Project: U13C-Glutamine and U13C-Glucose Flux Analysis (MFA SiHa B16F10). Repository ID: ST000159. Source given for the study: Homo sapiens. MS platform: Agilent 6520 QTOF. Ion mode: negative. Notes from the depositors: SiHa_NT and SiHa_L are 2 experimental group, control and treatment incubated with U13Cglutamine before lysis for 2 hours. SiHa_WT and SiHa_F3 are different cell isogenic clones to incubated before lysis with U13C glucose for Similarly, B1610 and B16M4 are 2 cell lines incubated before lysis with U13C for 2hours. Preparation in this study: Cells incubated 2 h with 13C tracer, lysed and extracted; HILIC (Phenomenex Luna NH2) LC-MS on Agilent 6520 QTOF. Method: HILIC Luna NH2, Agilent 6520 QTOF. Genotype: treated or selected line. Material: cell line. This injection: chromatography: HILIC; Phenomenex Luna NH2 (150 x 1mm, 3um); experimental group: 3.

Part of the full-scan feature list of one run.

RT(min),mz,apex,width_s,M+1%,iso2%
4.34,872.552,2.1e3,19,-,-
4.34,844.563,2.1e3,78,71,-
4.34,850.551,2.0e3,25,49,-
4.34,298.148,1.8e3,41,-,-
4.34,914.573,1.1e3,37,56,-
4.34,820.542,1.1e3,29,-,-
4.34,895.576,1.0e3,23,-,-
4.35,840.553,2.7e3,68,59,-
4.35,299.115,2.4e3,6,-,-
4.35,407.155,1.9e3,43,-,-
4.35,299.194,1.4e3,18,-,-
4.35,479.175,1.2e3,9,-,-
4.35,822.540,1.2e3,26,-,-
4.37,235.183,1.3e3,10,-,-
4.37,299.199,1.2e3,20,-,-
4.37,199.076,1.2e3,24,-,-
4.39,299.256,1.3e3,12,-,-
4.39,282.252,1.0e3,22,-,-
4.40,304.159,3.5e3,44,-,-
4.42,270.149,1.6e3,44,-,-
4.44,244.136,2.9e3,28,-,-
4.44,367.058,2.5e3,13,-,-
4.45,157.120,1.5e3,9,-,-
4.45,568.494,1.4e3,23,51,-
4.49,599.231,3.8e3,110,52,-
4.49,214.088,2.2e3,9,-,-
4.49,874.573,1.8e3,12,56,66
4.49,271.226,1.5e3,49,-,-
4.50,872.582,1.7e3,64,-,-
4.54,290.040,2.1e3,35,-,-
4.54,482.281,1.3e3,12,-,-
4.54,347.087,1.1e3,6,-,-
4.55,213.084,2.4e3,58,-,-
4.55,200.080,1.9e3,50,-,-
4.55,121.028,1.0e3,25,-,-
4.55,329.148,1.0e3,35,-,-
4.57,293.175,2.7e3,39,-,-
4.57,407.155,2.4e3,35,-,-
4.57,479.171,1.6e3,20,-,-
4.62,470.227,3.0e3,51,-,-
